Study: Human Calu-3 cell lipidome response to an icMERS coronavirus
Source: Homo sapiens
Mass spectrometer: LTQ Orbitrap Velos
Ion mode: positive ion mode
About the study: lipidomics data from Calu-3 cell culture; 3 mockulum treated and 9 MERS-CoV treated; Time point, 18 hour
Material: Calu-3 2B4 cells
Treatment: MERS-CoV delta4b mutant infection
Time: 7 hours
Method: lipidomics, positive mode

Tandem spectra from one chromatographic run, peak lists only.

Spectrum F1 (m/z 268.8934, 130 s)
252.282 -- 105
251.303 -- 999
233.285 -- 202
213.175 -- 89
193.203 -- 44
155.198 -- 69
137.063 -- 61
97.088 -- 89

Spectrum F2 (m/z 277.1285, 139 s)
260.251 -- 999
259.186 -- 906
236.891 -- 139
236.151 -- 41
235.261 -- 153
233.213 -- 99
231.175 -- 135
221.160 -- 53
219.078 -- 159
217.183 -- 77
205.065 -- 192
203.155 -- 672
199.241 -- 109
193.168 -- 83
179.932 -- 148
167.025 -- 132
164.868 -- 75
161.171 -- 149
156.989 -- 203
154.913 -- 70
149.195 -- 126
109.070 -- 185

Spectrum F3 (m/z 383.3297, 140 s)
366.175 -- 107
365.230 -- 999
356.841 -- 152
347.338 -- 137
328.168 -- 99
327.124 -- 206
324.283 -- 281
323.010 -- 674
320.969 -- 151
319.363 -- 133
298.995 -- 99
298.080 -- 136
295.205 -- 138
284.971 -- 293
271.262 -- 101
247.269 -- 170
225.030 -- 108
211.151 -- 162
178.923 -- 102
175.135 -- 112
163.207 -- 104
109.072 -- 245

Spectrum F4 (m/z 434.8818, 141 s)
418.166 -- 86
417.274 -- 117
416.341 -- 73
386.790 -- 81
375.032 -- 77
371.447 -- 210
350.913 -- 63
350.086 -- 66
324.938 -- 517
324.087 -- 68
322.977 -- 999
320.949 -- 844
315.282 -- 85
311.325 -- 73
280.150 -- 198
262.976 -- 66
260.986 -- 63
212.900 -- 50
208.877 -- 184
194.077 -- 43
178.945 -- 139
137.018 -- 46

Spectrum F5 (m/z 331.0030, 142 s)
314.182 -- 153
313.346 -- 132
289.268 -- 104
285.264 -- 91
277.033 -- 45
271.089 -- 117
270.275 -- 98
268.310 -- 172
255.061 -- 664
253.036 -- 999
246.056 -- 138
244.828 -- 60
225.036 -- 43
210.035 -- 41
205.841 -- 40
176.955 -- 187

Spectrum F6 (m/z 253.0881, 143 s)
236.094 -- 68
235.217 -- 999
225.117 -- 93
222.263 -- 58
217.133 -- 281
211.225 -- 90
197.142 -- 198
195.113 -- 135
193.211 -- 201
191.118 -- 102
176.907 -- 468
174.917 -- 43
151.095 -- 57
146.895 -- 189
133.002 -- 71
128.944 -- 166
123.055 -- 117
121.086 -- 97
113.137 -- 70
111.114 -- 221
81.046 -- 48
69.061 -- 88

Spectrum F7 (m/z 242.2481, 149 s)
225.171 -- 999
207.985 -- 140
206.080 -- 51
202.064 -- 129
200.889 -- 188
199.928 -- 89
197.967 -- 122
197.097 -- 204
186.179 -- 251
184.077 -- 78
183.144 -- 156
162.969 -- 419
161.861 -- 151
126.011 -- 129
108.877 -- 105
85.112 -- 54

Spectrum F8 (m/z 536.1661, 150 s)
415.039 -- 134
400.324 -- 57
344.977 -- 238
341.017 -- 112
332.673 -- 58
326.969 -- 151
299.061 -- 653
292.971 -- 68
281.051 -- 999
251.009 -- 67
233.049 -- 57
223.064 -- 73
221.083 -- 90
149.045 -- 546
147.066 -- 174
141.926 -- 62

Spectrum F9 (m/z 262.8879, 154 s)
262.888 -- 128
164.920 -- 999
142.939 -- 471

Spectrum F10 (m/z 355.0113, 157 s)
338.222 -- 244
336.957 -- 910
322.996 -- 134
313.161 -- 254
311.237 -- 587
309.156 -- 747
299.339 -- 69
297.283 -- 66
295.016 -- 812
293.064 -- 67
275.010 -- 179
267.056 -- 90
264.961 -- 57
262.073 -- 156
261.033 -- 999
256.933 -- 297
239.040 -- 63
235.194 -- 171
160.939 -- 96
124.935 -- 59
115.015 -- 57
103.108 -- 83

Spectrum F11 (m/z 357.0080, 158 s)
357.008 -- 284
313.098 -- 144
311.002 -- 42
296.985 -- 40
285.103 -- 40
263.017 -- 54
262.024 -- 82
253.131 -- 70
239.079 -- 131
198.053 -- 999
182.025 -- 602
181.074 -- 167

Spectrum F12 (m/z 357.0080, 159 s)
339.220 -- 42
313.075 -- 215
253.107 -- 103
197.983 -- 999
181.932 -- 221
180.989 -- 181

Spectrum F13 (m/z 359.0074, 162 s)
357.221 -- 140
342.330 -- 647
341.230 -- 999
340.311 -- 154
315.264 -- 410
314.284 -- 176
313.165 -- 442
303.219 -- 183
299.210 -- 312
289.165 -- 119
287.340 -- 119
277.188 -- 120
271.237 -- 150
253.245 -- 121
237.201 -- 147
235.155 -- 144
230.765 -- 120
199.187 -- 157
198.113 -- 534
184.077 -- 106
181.109 -- 347
149.132 -- 122

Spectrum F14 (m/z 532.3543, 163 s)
532.355 -- 54
487.297 -- 313
431.234 -- 838
375.172 -- 999
319.109 -- 42

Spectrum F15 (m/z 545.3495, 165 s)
536.833 -- 986
528.328 -- 182
527.463 -- 999
523.039 -- 49
510.413 -- 63
500.422 -- 360
499.546 -- 112
489.270 -- 65
487.691 -- 68
482.453 -- 451
443.248 -- 56
441.333 -- 46
415.203 -- 135
385.236 -- 52
377.271 -- 124
373.420 -- 98
363.269 -- 90
321.270 -- 93
315.323 -- 64
276.252 -- 100
241.162 -- 51
133.144 -- 47

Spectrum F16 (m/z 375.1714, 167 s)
375.172 -- 558
319.109 -- 999
263.047 -- 459

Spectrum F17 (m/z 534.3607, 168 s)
534.361 -- 84
489.303 -- 439
488.300 -- 50
433.241 -- 999
432.238 -- 482
377.178 -- 884
376.175 -- 712
375.172 -- 166

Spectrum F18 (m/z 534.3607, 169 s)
489.378 -- 999
488.433 -- 460
487.525 -- 61
433.288 -- 167
432.301 -- 144

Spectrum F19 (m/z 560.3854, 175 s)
551.743 -- 314
549.439 -- 57
543.346 -- 490
542.527 -- 231
528.327 -- 43
525.477 -- 125
515.376 -- 999
514.296 -- 77
497.323 -- 438
487.424 -- 118
479.387 -- 176
465.512 -- 74
367.263 -- 45

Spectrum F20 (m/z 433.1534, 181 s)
416.311 -- 228
415.303 -- 121
377.164 -- 999
376.275 -- 109
335.262 -- 41
321.049 -- 283
279.118 -- 230
244.973 -- 106
223.037 -- 93
215.107 -- 74

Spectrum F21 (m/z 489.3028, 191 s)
433.240 -- 184
432.240 -- 47
377.178 -- 999
376.175 -- 664
375.172 -- 111
321.115 -- 133
320.112 -- 120
319.108 -- 52

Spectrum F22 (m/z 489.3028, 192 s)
433.249 -- 999
432.269 -- 304
377.152 -- 122
376.172 -- 51

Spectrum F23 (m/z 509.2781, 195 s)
509.282 -- 999
454.204 -- 19
453.227 -- 105
449.347 -- 6
427.059 -- 28
344.912 -- 60

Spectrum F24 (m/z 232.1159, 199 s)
214.116 -- 50
205.127 -- 397
174.199 -- 45
173.045 -- 999
149.021 -- 69
85.054 -- 179

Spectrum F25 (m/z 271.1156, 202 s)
271.115 -- 234
197.079 -- 211
186.913 -- 41
137.058 -- 61
128.954 -- 999
123.042 -- 66

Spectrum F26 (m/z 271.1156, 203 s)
254.196 -- 65
253.246 -- 499
243.276 -- 88
239.177 -- 69
229.101 -- 151
225.195 -- 77
203.123 -- 77
197.141 -- 999
186.955 -- 127
186.172 -- 51
173.069 -- 44
160.008 -- 66
153.078 -- 56
144.079 -- 67
141.023 -- 131
140.121 -- 66
136.971 -- 521
128.936 -- 73
125.011 -- 137
123.112 -- 134
113.002 -- 413
83.005 -- 133

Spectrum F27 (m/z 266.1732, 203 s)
266.173 -- 999
248.245 -- 20
226.904 -- 203
181.999 -- 16
164.921 -- 36
150.055 -- 24
142.126 -- 15
136.062 -- 14
128.954 -- 26
104.992 -- 29

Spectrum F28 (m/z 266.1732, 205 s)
249.243 -- 213
248.300 -- 999
226.911 -- 320
220.213 -- 200
209.056 -- 239
206.952 -- 44
191.128 -- 124
180.214 -- 62
179.189 -- 56
178.111 -- 64
175.182 -- 138
169.194 -- 81
153.183 -- 81
151.103 -- 153
149.094 -- 52
135.031 -- 101
128.919 -- 211
121.089 -- 103

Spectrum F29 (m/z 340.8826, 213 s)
327.207 -- 238
325.096 -- 413
322.955 -- 999
305.360 -- 117
298.164 -- 90
296.092 -- 186
278.866 -- 54
269.039 -- 91
261.267 -- 166
258.937 -- 214
257.188 -- 118
249.302 -- 223
247.054 -- 155
242.901 -- 112
230.878 -- 171
219.067 -- 46
211.016 -- 273
173.095 -- 62
144.932 -- 279

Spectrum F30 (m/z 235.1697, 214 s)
218.187 -- 73
217.245 -- 226
207.142 -- 72
205.110 -- 53
179.152 -- 999
172.078 -- 61
167.107 -- 48
154.011 -- 72
137.008 -- 61
111.149 -- 53
81.072 -- 53
